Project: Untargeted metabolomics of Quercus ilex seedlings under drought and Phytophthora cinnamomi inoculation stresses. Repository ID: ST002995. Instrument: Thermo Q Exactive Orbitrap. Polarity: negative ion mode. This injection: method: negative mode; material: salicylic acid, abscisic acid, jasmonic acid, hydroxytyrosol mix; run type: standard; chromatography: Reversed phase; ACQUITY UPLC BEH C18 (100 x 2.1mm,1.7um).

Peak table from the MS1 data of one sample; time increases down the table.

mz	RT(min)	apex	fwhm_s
152.978	13.26	4.1e5	11
94.990	13.26	3.6e5	5
301.905	13.26	3.5e5	4
252.903	13.26	3.4e5	5
311.905	13.26	3.3e5	5
294.833	13.26	3.1e5	7
236.887	13.27	5.8e5	12
112.427	13.27	5.4e5	7
274.887	13.27	4.6e5	12
266.882	13.27	4.2e5	13
289.934	13.29	7.2e5	9
180.931	13.29	5.4e5	22
154.905	13.29	4.8e5	10
190.897	13.29	2.4e5	9
212.938	13.30	9.7e5	14
264.881	13.30	6.5e5	16
398.857	13.30	4.7e5	8
201.932	13.30	3.1e5	16
404.874	13.30	2.9e5	9
420.839	13.30	2.6e5	8
456.846	13.30	2.3e5	13
310.915	13.30	2.2e5	11
332.897	13.30	2.0e5	5
173.926	13.30	2.0e5	7
266.905	13.30	1.9e5	11
128.949	13.30	1.9e5	4
160.898	13.30	1.7e5	5
204.938	13.30	1.6e5	4
230.944	13.30	1.3e5	5
268.877	13.30	1.2e5	7
195.897	13.30	9.6e4	6
330.908	13.30	8.6e4	6
110.985	13.31	8.9e5	6
184.943	13.31	5.4e5	18
219.951	13.31	5.1e5	14
304.862	13.31	2.9e5	7
128.967	13.31	2.2e5	10
306.860	13.31	1.8e5	7
554.822	13.31	1.8e5	6
232.931	13.31	1.6e5	11
298.867	13.31	1.6e5	37
362.886	13.31	1.3e5	20
156.962	13.31	1.1e5	10
159.886	13.33	4.5e5	7
262.921	13.33	2.2e5	26
108.935	13.33	1.8e5	7
97.422	13.33	1.5e5	5
182.961	13.33	1.3e5	10
174.928	13.33	1.2e5	8
250.944	13.34	1.1e6	9
212.881	13.34	9.7e5	15
316.853	13.34	7.2e5	18
232.902	13.34	5.8e5	16
138.860	13.34	4.7e5	10
177.957	13.34	4.6e5	11
159.899	13.34	3.9e5	12
218.918	13.34	2.6e5	10
390.848	13.34	2.4e5	13
214.879	13.34	2.4e5	11
161.885	13.34	2.1e5	7
414.830	13.34	2.1e5	12
330.879	13.34	2.0e5	16
466.801	13.34	1.9e5	25
261.873	13.34	1.9e5	12
230.766	13.34	1.7e5	11
334.860	13.34	1.7e5	11
249.947	13.34	1.2e5	5
271.929	13.34	1.1e5	6
296.819	13.34	1.1e5	11
270.889	13.36	9.7e5	11
330.870	13.36	7.6e5	15
434.864	13.36	6.4e5	23
346.842	13.36	6.0e5	38
203.889	13.36	4.8e5	12
302.865	13.36	4.3e5	11
383.832	13.36	3.7e5	15
193.952	13.36	3.3e5	15
255.860	13.36	3.0e5	14
151.896	13.36	2.9e5	26
232.763	13.36	2.8e5	7
368.824	13.36	2.7e5	14
361.850	13.36	2.7e5	26
377.815	13.36	2.3e5	10
194.899	13.36	2.3e5	12
179.892	13.36	2.2e5	27
456.798	13.36	2.1e5	21
305.816	13.36	2.1e5	20
585.752	13.36	2.0e5	21
205.887	13.36	2.0e5	14
338.874	13.36	1.9e5	17
238.863	13.36	1.8e5	13
236.964	13.36	1.7e5	7
414.858	13.36	1.5e5	16
316.907	13.36	1.3e5	17
356.833	13.36	1.1e5	11
475.793	13.36	1.1e5	8
190.923	13.36	1.0e5	14
268.894	13.36	8.4e4	7
110.985	13.37	8.5e5	20
371.849	13.37	3.1e5	13
428.846	13.37	3.0e5	16
403.793	13.37	2.2e5	22
393.788	13.37	2.2e5	13
248.865	13.37	2.1e5	33
348.843	13.37	2.0e5	24
341.816	13.37	1.9e5	25
234.761	13.37	1.9e5	8
512.738	13.37	1.5e5	19
264.923	13.37	1.5e5	8
282.920	13.37	1.3e5	15
257.858	13.37	1.2e5	13
193.860	13.37	1.2e5	10
224.803	13.37	9.5e4	11
291.883	13.37	8.7e4	32
89.024	13.38	7.2e5	7
207.898	13.38	2.5e5	34
194.954	13.38	2.0e5	8
340.876	13.38	1.9e5	20
387.817	13.38	1.2e5	6
331.819	13.38	1.2e5	15
328.894	13.38	1.1e5	14
154.923	13.38	9.6e4	8
311.851	13.38	9.3e4	24
445.803	13.38	8.7e4	6
335.845	13.40	2.3e5	18
152.925	13.40	2.2e5	12
325.853	13.40	1.4e5	11
356.824	13.40	1.3e5	21
271.893	13.40	1.2e5	15
285.831	13.40	1.2e5	34
526.823	13.40	1.2e5	11
334.891	13.40	1.2e5	21
208.874	13.40	1.1e5	9
467.741	13.40	9.3e4	11
97.422	13.41	2.3e5	15
164.947	13.41	1.9e5	7
476.777	13.41	1.4e5	15
269.893	13.41	8.9e4	7
110.934	13.41	8.4e4	9
245.862	13.42	2.5e5	44
432.772	13.42	2.4e5	17
401.795	13.42	1.7e5	28
268.900	13.42	1.3e5	12
239.876	13.42	1.2e5	36
163.003	13.42	1.2e5	5
296.894	13.42	1.2e5	37
278.890	13.42	1.2e5	37
594.699	13.42	9.5e4	3
362.859	13.42	9.1e4	4
411.833	13.42	8.0e4	8
330.824	13.42	7.9e4	10
358.819	13.44	9.1e5	37
202.907	13.44	5.9e5	46
278.855	13.44	5.0e5	29
413.822	13.44	4.6e5	36
154.946	13.44	2.7e5	27
487.775	13.44	2.5e5	23
199.940	13.44	2.4e5	20
532.840	13.44	2.2e5	51
435.804	13.44	2.0e5	19
365.827	13.44	1.9e5	18
208.962	13.44	1.6e5	21
301.884	13.44	1.6e5	15
295.811	13.44	1.3e5	28
168.946	13.44	1.3e5	36
453.767	13.44	1.2e5	16
344.846	13.44	9.9e4	23
275.879	13.44	9.1e4	7
393.822	13.44	9.0e4	4
283.872	13.44	8.8e4	6
96.966	13.45	1.0e6	9
465.794	13.45	6.8e5	38
113.555	13.45	6.1e5	6
283.834	13.45	3.8e5	33
563.770	13.45	3.8e5	22
336.839	13.45	3.6e5	25
541.788	13.45	3.4e5	34
363.845	13.45	3.2e5	24
434.817	13.45	2.9e5	22
158.925	13.45	2.9e5	48
299.850	13.45	2.5e5	22
243.896	13.45	2.4e5	38
101.941	13.45	2.1e5	48
510.858	13.45	1.8e5	37
475.749	13.45	1.6e5	9
389.798	13.45	1.3e5	23
185.902	13.45	1.2e5	16
138.970	13.45	1.1e5	22
294.927	13.45	9.9e4	11
322.826	13.45	9.5e4	35
103.920	13.45	9.3e4	20
391.840	13.46	8.7e5	34
410.790	13.46	6.5e5	17
367.816	13.46	6.3e5	22
354.850	13.46	5.4e5	34
206.899	13.46	4.2e5	25
296.846	13.46	3.1e5	25
242.893	13.46	2.8e5	20
97.422	13.46	2.8e5	8
324.860	13.46	2.7e5	49
178.940	13.46	2.3e5	34
242.859	13.46	1.7e5	50
275.852	13.46	1.6e5	22
160.912	13.46	1.4e5	33
564.709	13.46	1.4e5	13
542.728	13.46	1.4e5	10
183.886	13.46	1.4e5	35
313.850	13.46	1.3e5	29
321.829	13.46	1.3e5	48
445.759	13.46	1.1e5	49
527.720	13.46	9.5e4	9
252.904	13.46	8.8e4	10
293.871	13.46	8.1e4	15
334.851	13.48	3.0e5	30
327.823	13.48	1.6e5	10
113.011	13.48	1.5e5	20
469.783	13.48	9.5e4	7
112.420	13.49	6.2e5	8
113.555	13.49	5.8e5	4
96.520	13.49	2.8e5	12
181.072	13.49	1.4e5	36
265.868	13.49	1.4e5	27
229.846	13.49	1.2e5	21
214.892	13.49	1.0e5	9
258.870	13.49	8.4e4	23
256.873	13.50	9.4e5	53
284.868	13.50	6.5e5	52
114.952	13.50	2.6e5	58
426.806	13.50	2.4e5	31
194.873	13.50	2.0e5	41
194.955	13.50	1.9e5	16
250.934	13.50	1.6e5	24
186.888	13.50	8.8e4	4
230.855	13.50	8.4e4	15
203.906	13.52	5.7e5	44
255.877	13.52	1.0e5	33
532.793	13.52	1.0e5	24
339.868	13.52	9.9e4	8
329.866	13.52	9.6e4	9
683.727	13.52	8.8e4	7
112.969	13.52	8.6e4	6
350.857	13.52	8.6e4	7
96.974	13.53	3.5e5	6
302.878	13.53	2.2e5	16
191.019	13.53	1.5e5	64
148.919	13.53	9.3e4	8
462.762	13.53	9.3e4	28
373.802	13.53	9.1e4	14
276.860	13.53	8.4e4	10
241.860	13.53	8.3e4	11
173.926	13.53	7.7e4	9
349.824	13.54	1.9e5	30
490.757	13.54	1.7e5	30
236.861	13.54	1.4e5	30
393.822	13.54	1.3e5	6
639.765	13.54	1.3e5	21
97.959	13.54	1.2e5	42
446.820	13.54	1.1e5	8
318.853	13.54	9.7e4	8
112.966	13.54	8.6e4	5
379.822	13.54	7.8e4	6
112.421	13.56	3.9e5	6
96.521	13.56	1.8e5	7
161.925	13.56	1.0e5	40
80.963	13.56	1.0e5	33
441.822	13.57	4.1e5	67
289.879	13.57	1.3e5	27
661.746	13.57	9.9e4	31
189.931	13.57	9.7e4	9
616.681	13.57	8.7e4	14
171.941	13.57	8.2e4	11
381.811	13.59	3.3e5	50
376.832	13.59	2.1e5	25
309.870	13.59	1.6e5	48
330.860	13.59	1.5e5	14
360.897	13.59	1.1e5	22
289.869	13.59	8.5e4	16
564.777	13.59	8.4e4	9
439.834	13.59	8.4e4	10
205.902	13.60	4.0e5	29
390.900	13.60	1.9e5	52
164.895	13.60	1.7e5	32
270.880	13.60	1.6e5	24
187.889	13.60	1.4e5	34
353.854	13.60	1.2e5	31
195.950	13.60	1.1e5	31
103.004	13.60	1.1e5	55
505.738	13.60	9.8e4	5
227.903	13.61	1.0e5	18
273.890	13.61	1.0e5	14
467.741	13.61	8.6e4	7
144.943	13.61	7.6e4	13
412.870	13.63	9.3e4	38
345.824	13.64	4.2e5	27
112.972	13.64	2.9e5	11
254.878	13.64	9.6e4	29
411.832	13.64	8.7e4	14
207.936	13.64	8.4e4	16
237.907	13.64	7.6e4	13
240.859	13.65	1.4e5	50
93.008	13.65	1.0e5	11
196.976	13.65	9.4e4	33
343.836	13.67	9.0e4	17
72.993	13.67	7.9e4	35
112.998	13.68	2.6e5	8
98.964	13.68	1.5e5	49
367.806	13.68	1.2e5	28
213.887	13.70	1.6e5	17
194.955	13.70	1.6e5	14
346.833	13.70	9.7e4	53
256.955	13.70	7.7e4	5
165.055	13.70	7.6e4	20
241.883	13.71	8.5e5	59
113.547	13.71	8.5e4	6
112.427	13.71	8.0e4	12
98.956	13.72	7.5e5	56
315.835	13.72	2.2e5	48
294.862	13.72	1.2e5	40
341.337	13.72	1.2e5	9
335.874	13.72	1.0e5	54
283.872	13.72	1.0e5	9
102.933	13.72	9.9e4	20
296.819	13.72	9.1e4	18
112.404	13.72	8.5e4	30
113.553	13.74	4.9e5	9
216.909	13.74	1.3e5	37
184.916	13.74	1.2e5	9
283.913	13.74	8.6e4	16
89.024	13.75	9.9e5	49
194.927	13.75	1.4e5	27
239.887	13.75	8.8e4	12
247.848	13.76	6.1e5	52
293.854	13.76	3.3e5	50
242.893	13.76	2.0e5	43
117.936	13.76	1.1e5	40
318.853	13.76	1.0e5	10
163.003	13.76	8.3e4	12
309.856	13.76	8.2e4	7
284.907	13.78	7.7e4	12
96.975	13.79	2.5e5	10
112.954	13.79	9.0e4	29
112.999	13.81	1.9e5	11
254.853	13.81	7.8e4	5
113.548	13.82	8.8e4	5
161.897	13.82	8.4e4	3
278.846	13.82	8.0e4	5
88.988	13.82	7.7e4	19
136.917	13.83	7.5e4	19
112.946	13.85	2.5e5	11
271.893	13.85	8.1e4	17
178.884	13.85	7.7e4	17
314.895	13.86	6.0e5	57
112.420	13.87	5.6e5	13
113.554	13.87	5.5e5	3
97.422	13.87	2.0e5	12
96.520	13.87	1.8e5	8
256.864	13.87	8.6e4	27
356.831	13.87	8.0e4	9
113.025	13.91	2.2e5	12
112.971	13.91	1.6e5	7
286.909	13.91	8.7e4	6
113.984	13.91	7.6e4	7
102.933	13.96	1.0e5	12
211.965	13.96	8.6e4	11
194.955	13.97	1.4e5	7
97.001	13.97	1.0e5	22
190.014	13.97	7.7e4	7
98.974	13.98	9.7e5	15
204.893	14.00	2.5e5	49
171.941	14.00	1.0e5	14
149.024	14.00	8.3e4	47
208.931	14.01	1.1e5	39
165.055	14.01	8.6e4	16
113.555	14.03	5.1e5	7
411.833	14.03	8.0e4	14
112.422	14.04	3.3e5	5
393.822	14.04	9.1e4	73
239.860	14.05	1.5e5	12
155.865	14.05	9.0e4	52
353.854	14.05	8.6e4	13
185.902	14.05	8.3e4	24
339.868	14.05	7.9e4	18
336.877	14.07	2.4e5	42
296.819	14.07	8.5e4	55
144.943	14.07	8.4e4	11
102.933	14.07	8.0e4	4
112.419	14.08	2.4e5	4
113.548	14.09	9.5e4	6
112.426	14.09	9.1e4	22
113.556	14.11	6.8e5	4
97.422	14.11	2.2e5	3
112.945	14.11	2.1e5	6
163.003	14.11	8.6e4	14
188.862	14.11	8.3e4	11
255.877	14.11	8.0e4	9
244.861	14.12	8.6e4	15
294.927	14.13	8.3e4	30
307.891	14.13	7.6e4	8
289.869	14.15	9.1e4	44
191.056	14.15	8.2e4	6
